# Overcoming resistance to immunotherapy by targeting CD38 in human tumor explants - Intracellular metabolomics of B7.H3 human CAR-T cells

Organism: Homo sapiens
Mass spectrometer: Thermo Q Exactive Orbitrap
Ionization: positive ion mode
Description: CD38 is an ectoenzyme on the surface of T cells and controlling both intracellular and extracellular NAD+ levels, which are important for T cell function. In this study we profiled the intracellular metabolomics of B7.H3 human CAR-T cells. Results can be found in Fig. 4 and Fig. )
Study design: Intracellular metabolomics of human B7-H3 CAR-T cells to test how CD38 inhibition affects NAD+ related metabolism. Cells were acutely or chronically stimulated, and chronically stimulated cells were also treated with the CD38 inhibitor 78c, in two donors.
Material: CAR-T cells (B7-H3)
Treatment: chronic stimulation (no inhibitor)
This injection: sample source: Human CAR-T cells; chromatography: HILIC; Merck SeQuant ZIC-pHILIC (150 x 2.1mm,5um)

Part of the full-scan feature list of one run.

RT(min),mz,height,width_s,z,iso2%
7.20,158.093,1.4e6,15,-,-
7.20,194.085,1.4e6,102,1,15
7.20,120.061,1.0e6,14,-,-
7.20,112.087,1.0e6,14,-,-
7.20,113.071,9.3e5,22,-,-
7.20,243.061,8.2e5,9,-,-
7.20,140.082,8.1e5,19,-,-
7.20,137.082,6.2e5,5,-,-
7.20,146.081,5.3e5,12,-,-
7.20,165.114,5.3e5,16,-,-
7.20,358.198,5.0e5,16,-,-
7.20,207.124,4.9e5,22,-,-
7.20,221.113,4.7e5,13,-,-
7.20,156.102,4.6e5,19,-,-
7.20,182.056,3.8e5,8,-,-
7.20,220.129,3.8e5,9,-,-
7.20,163.098,3.7e5,14,-,-
7.20,126.103,3.7e5,6,-,-
7.20,233.113,3.3e5,19,-,-
7.20,128.082,3.2e5,14,-,-
7.20,226.083,3.1e5,21,-,-
7.20,120.032,2.6e5,10,-,-
7.20,193.109,2.5e5,21,-,-
7.20,125.082,2.4e5,60,-,-
7.20,149.082,2.3e5,9,-,-
7.20,139.098,2.2e5,10,-,-
7.20,207.063,1.9e5,8,-,-
7.22,183.077,1.1e6,29,-,-
7.22,153.066,7.8e5,25,-,-
7.22,260.113,7.2e5,12,-,-
7.22,198.043,4.9e5,13,-,-
7.22,146.062,3.6e5,14,-,-
7.22,308.124,2.5e5,15,-,-
7.22,97.076,2.4e5,45,-,-
7.22,347.047,2.3e5,12,-,-
7.22,298.123,2.3e5,9,-,-
7.24,85.029,1.3e6,16,-,-
7.24,224.040,9.5e5,15,-,-
7.24,128.034,6.8e5,10,-,-
7.24,223.043,3.6e5,10,-,-
7.24,183.040,3.3e5,26,-,-
7.26,72.045,2.6e5,20,-,-
7.28,90.055,1.7e6,15,-,-
7.28,116.066,4.7e5,15,-,-
7.28,177.066,4.4e5,12,-,-
7.28,120.102,2.7e5,12,-,-
7.28,174.998,2.0e5,6,-,-
7.30,116.066,6.4e5,10,-,-
7.30,257.149,2.7e5,17,-,-
7.30,122.060,2.0e5,13,-,-
7.32,122.077,4.7e5,15,-,-
7.32,360.216,2.0e5,13,-,-
7.34,154.098,7.0e5,32,-,-
7.34,116.077,3.3e5,13,-,-
7.34,327.159,2.1e5,15,-,-
7.36,74.072,3.8e5,10,-,-
7.36,247.202,2.3e5,87,-,-
7.38,163.111,7.7e5,15,-,-
7.38,333.173,5.7e5,16,-,-
7.38,180.077,2.5e5,34,-,-
7.38,203.139,2.4e5,8,-,-
7.38,120.078,2.2e5,16,-,-
7.38,161.056,2.1e5,6,-,-
7.40,117.068,4.7e5,12,-,-
7.40,296.149,2.9e5,10,-,-
7.40,237.196,2.9e5,98,-,-
7.40,419.316,2.2e5,31,-,-
7.40,230.212,2.0e5,88,-,-
7.41,381.137,6.8e5,19,-,-
7.41,122.100,3.6e5,15,-,-
7.41,372.140,3.2e5,9,-,-
7.41,208.075,2.6e5,15,-,-
7.43,184.061,1.9e6,15,1,-
7.43,152.048,7.6e5,220,-,-
7.43,112.112,4.2e5,95,-,-
7.43,160.097,2.7e5,16,-,-
7.43,125.108,2.7e5,86,-,-
7.45,384.154,1.5e6,10,-,-
7.45,145.100,1.5e6,3,-,-
7.45,378.140,7.4e5,10,-,-
7.45,378.154,7.0e5,10,-,-
7.45,269.125,4.3e5,27,-,-
7.45,294.133,2.2e5,13,-,-
7.47,189.124,3.6e5,16,-,-
7.49,211.072,1.6e6,15,1,-
7.49,382.134,6.3e5,27,-,-
7.49,113.071,5.6e5,31,-,-
7.49,295.033,3.8e5,7,-,-
7.49,149.095,2.4e5,16,-,-
7.49,193.061,2.4e5,21,-,-
7.49,248.090,2.3e5,21,-,-
7.51,202.071,9.5e5,16,-,-
7.51,256.119,5.1e5,14,-,-
7.51,286.062,3.6e5,23,-,-
7.53,269.074,9.1e5,13,-,-
7.53,113.035,3.8e5,14,-,-
7.53,197.045,3.8e5,22,-,-
7.53,256.139,3.7e5,16,-,-
7.53,149.045,2.6e5,16,-,-
7.53,128.144,2.1e5,102,-,-
7.55,278.077,1.3e6,20,-,-
7.55,150.103,1.1e6,15,-,-
7.55,107.061,3.7e5,22,-,-
7.55,269.100,2.3e5,49,-,-
7.55,324.093,2.1e5,15,-,-
7.55,143.040,1.9e5,71,-,-
7.57,148.087,1.5e6,16,-,-
7.57,123.044,9.1e5,13,-,-
7.57,227.055,4.6e5,22,-,-
7.57,246.061,3.8e5,10,-,-
7.57,307.040,3.2e5,21,-,-
7.57,349.039,3.1e5,17,-,-
7.57,138.103,2.9e5,16,-,-
7.57,97.992,2.2e5,30,-,-
7.57,351.067,2.0e5,12,-,-
7.59,367.050,1.4e6,23,1,-
7.59,167.106,6.8e5,14,-,-
7.59,153.090,3.8e5,10,-,-
7.59,192.087,3.6e5,31,-,-
7.59,191.111,3.0e5,29,-,-
7.59,233.135,2.5e5,15,-,-
7.59,333.082,2.2e5,14,-,-
7.59,229.199,2.1e5,86,-,-
7.61,165.055,1.8e6,13,1,-
7.61,123.079,1.4e6,17,-,-
7.61,169.061,1.2e6,19,1,-
7.61,255.986,7.4e5,16,-,-
7.61,129.092,5.3e5,13,-,-
7.61,119.049,4.5e5,14,-,-
7.61,101.069,4.3e5,15,-,-
7.61,256.046,3.4e5,14,-,-
7.61,168.114,2.9e5,20,-,-
7.61,389.032,2.3e5,21,-,-
7.61,172.097,2.2e5,199,-,-
7.61,220.183,2.1e5,81,-,-
7.61,111.081,2.1e5,7,-,-
7.63,454.178,1.9e6,12,1,-
7.63,173.082,1.1e6,13,-,-
7.63,144.097,9.0e5,14,-,-
7.63,255.981,6.6e5,15,-,-
7.63,289.073,6.4e5,20,-,-
7.63,265.080,5.3e5,23,-,-
7.63,236.073,5.1e5,16,-,-
7.63,194.093,5.0e5,20,-,-
7.63,167.101,5.0e5,17,-,-
7.63,147.044,4.9e5,10,-,-
7.63,229.155,4.6e5,14,-,-
7.63,261.061,4.5e5,19,-,-
7.63,121.076,4.2e5,21,-,-
7.63,194.113,4.1e5,10,-,-
7.63,366.054,4.1e5,20,-,-
7.63,164.082,3.6e5,21,-,-
7.63,319.064,3.3e5,19,-,-
7.63,186.088,3.1e5,14,-,-
7.63,154.061,3.0e5,15,-,-
7.63,128.071,3.0e5,19,-,-
7.63,279.071,2.5e5,24,-,-
7.63,268.130,2.4e5,12,-,-
7.63,155.071,2.4e5,12,-,-
7.63,151.087,2.3e5,29,-,-
7.63,322.077,2.0e5,9,-,-
7.65,230.066,1.0e6,16,-,-
7.65,206.090,6.5e5,14,-,-
7.65,122.072,6.4e5,28,-,-
7.65,212.165,2.4e5,110,-,-
7.65,225.124,2.1e5,44,-,-
7.65,113.024,2.0e5,27,-,-
7.67,73.076,6.3e5,7,-,-
7.67,366.140,4.6e5,19,-,-
7.67,142.134,4.3e5,34,-,-
7.67,301.053,3.5e5,23,-,-
7.67,145.087,2.5e5,15,-,-
7.67,209.045,2.3e5,22,-,-
7.69,170.093,1.7e6,16,-,-
7.69,150.076,5.0e5,23,-,-
7.69,341.098,2.7e5,27,-,-
7.69,318.177,2.3e5,8,-,-
7.69,430.241,2.3e5,12,-,-
7.69,308.134,2.3e5,19,-,-
7.70,153.066,8.7e5,19,-,-
7.70,287.135,4.9e5,32,-,-
7.70,187.144,3.7e5,95,-,-
7.70,344.134,3.6e5,19,-,-
7.70,301.032,3.0e5,19,-,-
7.70,222.113,2.5e5,65,-,-
7.70,200.165,2.0e5,61,-,-
7.72,285.072,2.5e5,27,-,-
7.72,161.092,2.3e5,22,-,-
7.74,137.071,1.7e6,12,-,-
7.74,294.082,3.0e5,16,-,-
7.74,327.130,2.9e5,35,-,-
7.76,172.116,6.0e5,242,-,-
7.76,328.124,4.8e5,16,-,-
7.76,206.103,3.6e5,19,-,-
7.78,377.119,4.1e5,17,-,-
7.78,201.040,2.2e5,15,-,-
7.80,137.071,1.7e6,17,1,-
7.80,168.069,9.0e5,81,-,-
7.80,203.122,5.8e5,21,-,-
7.80,308.088,4.8e5,20,-,-
7.80,190.051,4.3e5,59,-,-
7.82,201.051,1.2e6,15,-,-
7.82,274.140,5.7e5,16,-,-
7.82,154.057,4.9e5,12,-,-
7.82,231.061,4.6e5,17,-,-
7.82,200.103,4.3e5,31,-,-
7.82,297.120,2.1e5,51,-,-
7.84,257.027,8.9e5,13,-,-
7.84,153.114,6.1e5,17,-,-
7.84,163.110,2.8e5,12,-,-
7.84,221.113,2.0e5,49,-,-
7.86,319.114,2.7e5,53,-,-
7.86,266.075,2.1e5,15,-,-
7.88,233.113,7.6e5,36,-,-
7.88,251.988,4.4e5,29,-,-
7.88,379.122,4.0e5,10,-,-
7.88,302.135,2.4e5,28,-,-
7.90,141.066,1.7e6,23,-,-
7.90,160.134,1.5e6,14,1,-
7.90,263.124,5.0e5,14,-,-
7.90,162.107,4.5e5,10,-,-
7.90,231.117,4.5e5,21,-,-
7.90,449.040,3.3e5,23,-,-
7.90,240.098,3.2e5,45,-,-
7.90,306.082,3.0e5,22,-,-
7.90,390.104,3.0e5,35,-,-
7.90,296.085,2.8e5,17,-,-
7.90,212.085,2.8e5,17,-,-
7.90,131.082,2.3e5,20,-,-
7.90,237.018,2.0e5,30,-,-
7.92,144.102,1.7e6,14,1,-
7.92,191.103,1.2e6,8,-,-
7.92,194.118,9.4e5,122,1,-
7.92,73.076,8.5e5,7,-,-
7.92,137.082,3.3e5,10,-,-
7.92,209.060,2.9e5,12,-,-
7.92,98.071,2.7e5,20,-,-
7.92,111.092,2.6e5,29,-,-
7.92,385.136,2.3e5,15,-,-
7.92,126.103,2.2e5,7,-,-
7.92,324.093,2.1e5,19,-,-
7.94,164.067,3.0e5,66,-,-
7.94,379.099,2.0e5,19,-,-
7.96,275.100,2.4e5,19,-,-
7.98,276.091,9.7e5,20,-,-
7.98,222.097,6.1e5,24,-,-
7.98,261.121,4.5e5,59,-,-
7.98,277.089,3.8e5,14,-,-
7.98,318.130,3.4e5,15,-,-
7.98,277.041,2.7e5,28,-,-
7.98,197.975,2.6e5,26,-,-
7.98,172.024,2.2e5,21,-,-
8.00,254.114,2.0e5,39,-,-
8.01,202.071,1.0e6,19,-,-
8.01,240.108,3.8e5,8,-,-
8.01,136.062,3.0e5,60,-,-
8.01,290.269,2.6e5,104,-,-
8.03,175.108,1.8e6,15,1,-
8.03,351.044,5.1e5,9,-,-
8.03,362.146,2.3e5,17,-,-
8.05,292.114,1.7e6,13,1,-
8.05,329.062,1.3e6,9,1,-
8.05,211.012,9.5e5,13,-,-
8.05,273.120,5.6e5,17,-,-
8.05,304.150,3.3e5,13,-,-
8.05,207.098,3.2e5,13,-,-
8.05,337.115,2.2e5,39,-,-
8.07,276.119,1.1e6,14,-,-
8.07,218.114,4.4e5,24,-,-
8.07,367.087,2.5e5,8,-,-
8.07,186.040,2.3e5,23,-,-
8.07,190.082,2.1e5,10,-,-
8.07,212.056,2.0e5,23,-,-
8.09,236.064,2.9e5,12,-,-
8.09,148.097,2.6e5,20,-,-
8.09,270.045,2.2e5,10,-,-
8.11,123.041,6.9e5,72,-,-
8.11,285.120,3.7e5,21,-,-
8.11,192.077,3.2e5,15,-,-
8.11,340.125,2.1e5,9,-,-
8.13,198.089,1.3e6,10,-,-
8.13,321.093,4.9e5,29,-,-
8.15,213.124,2.9e5,37,-,-
8.19,245.077,1.0e6,20,1,-
8.19,149.027,7.3e5,10,-,-
8.19,159.077,4.9e5,19,-,-
8.19,267.109,3.6e5,13,-,-
8.19,351.083,3.5e5,23,-,-
8.19,171.070,3.0e5,9,-,-
8.19,186.088,2.1e5,15,-,-
8.21,171.064,1.5e6,12,-,-
8.21,419.164,2.4e5,13,-,-
8.21,78.037,2.0e5,12,-,-
8.23,286.104,1.2e6,17,1,-
8.23,194.049,5.6e5,12,-,-
8.23,77.027,3.2e5,8,-,-
8.25,174.063,1.5e6,12,-,-
8.25,173.067,3.2e5,9,-,-
8.25,107.066,2.6e5,9,-,-
8.27,163.072,7.7e5,14,-,-
8.27,158.093,5.5e5,14,-,-
8.27,180.077,5.4e5,12,-,-
8.27,179.082,4.7e5,25,-,-
8.27,178.123,4.4e5,68,-,-
8.27,247.129,3.7e5,13,-,-
8.27,216.098,3.5e5,45,-,-
8.27,307.040,3.1e5,10,-,-
8.27,117.066,2.7e5,19,-,-
8.27,282.072,2.2e5,8,-,-
8.27,174.071,2.1e5,12,-,-
8.27,169.097,2.1e5,36,-,-
8.27,318.080,2.0e5,20,-,-
8.29,271.093,1.1e6,16,-,-
8.29,158.056,7.7e5,13,-,-
8.29,269.077,7.4e5,16,-,-
8.29,376.086,3.6e5,25,-,-
8.29,139.018,3.5e5,70,-,-
8.30,137.035,1.9e6,12,1,-
8.30,209.004,1.3e6,17,-,-
8.30,180.095,8.9e5,12,-,-
8.30,121.040,3.4e5,12,-,-
8.30,395.018,3.1e5,10,-,-
8.30,312.977,3.0e5,21,-,-
8.30,224.977,2.9e5,15,-,-
8.30,330.130,2.4e5,24,-,-
8.30,291.119,2.2e5,36,-,-
8.32,169.061,1.3e6,12,1,-
8.32,151.051,4.5e5,9,-,-
8.32,251.096,2.6e5,58,-,-
8.32,193.061,2.1e5,12,-,-
8.32,243.048,2.1e5,13,-,-
8.32,225.087,2.0e5,25,-,-
8.34,212.104,5.5e5,20,-,-
8.34,114.055,4.6e5,14,-,-
8.34,144.066,4.4e5,13,-,-
8.34,242.077,4.1e5,14,-,-
8.34,279.059,4.0e5,10,-,-
8.34,391.175,2.4e5,8,-,-
8.36,134.081,1.4e6,10,-,-
8.36,296.098,8.4e5,14,-,-
8.36,181.084,5.2e5,9,-,-
8.36,88.039,4.7e5,10,-,-
8.36,258.064,2.6e5,8,-,-
8.36,257.150,2.1e5,56,-,-
8.38,166.071,1.5e6,46,-,-
8.38,228.098,1.2e6,15,-,-
8.38,211.019,7.4e5,12,-,-
8.38,247.058,7.3e5,10,-,-
8.38,129.066,6.1e5,20,-,-
8.38,235.093,6.0e5,10,-,-
8.38,196.061,5.3e5,13,-,-
8.38,376.136,4.6e5,32,-,-
8.38,160.061,4.1e5,12,-,-
8.38,303.083,3.7e5,12,-,-
8.38,105.074,3.0e5,64,-,-
8.38,203.220,2.2e5,104,-,-
8.38,397.033,2.0e5,9,-,-
8.38,356.109,2.0e5,16,-,-
8.38,314.993,2.0e5,12,-,-
8.40,333.093,1.1e6,9,-,-
8.40,333.060,5.2e5,7,-,-
8.40,328.105,4.9e5,9,-,-
8.40,324.110,4.3e5,8,-,-
8.40,269.040,2.7e5,10,-,-
8.40,378.115,2.5e5,7,-,-
8.42,303.050,1.2e6,7,-,-
8.42,112.040,4.0e5,18,-,-
8.42,297.098,3.8e5,9,-,-
8.42,186.076,2.3e5,38,-,-
8.42,349.125,2.1e5,18,-,-
8.42,214.082,2.0e5,18,-,-
8.44,298.094,1.5e6,8,-,-
8.44,205.068,1.1e6,13,-,-
8.44,199.072,1.1e6,13,-,-
8.44,248.124,1.0e6,20,-,-
8.44,326.089,8.4e5,10,-,-
8.44,181.009,8.0e5,9,-,-
8.44,295.114,5.1e5,43,-,-
8.44,331.045,5.0e5,9,-,-
8.44,181.061,4.8e5,15,-,-
8.44,150.066,4.7e5,10,-,-
8.44,262.092,4.2e5,25,-,-
8.44,319.023,3.3e5,6,-,-
8.44,302.053,2.7e5,6,-,-
8.44,325.093,2.6e5,8,-,-
8.44,153.102,2.3e5,22,-,-
8.44,325.032,2.3e5,6,-,-
8.46,259.093,8.0e5,14,-,-
8.46,403.147,5.7e5,13,-,-
8.46,263.000,4.5e5,16,-,-
8.46,208.082,4.3e5,24,-,-
8.46,260.077,3.8e5,42,-,-
8.46,284.982,3.8e5,10,-,-
8.46,407.024,3.2e5,8,-,-
8.46,402.068,2.5e5,8,-,-
8.46,359.109,2.3e5,21,-,-
8.46,315.082,2.0e5,20,-,-
8.46,270.109,2.0e5,66,-,-
8.48,166.061,3.0e5,10,-,-
8.48,125.035,2.7e5,9,-,-
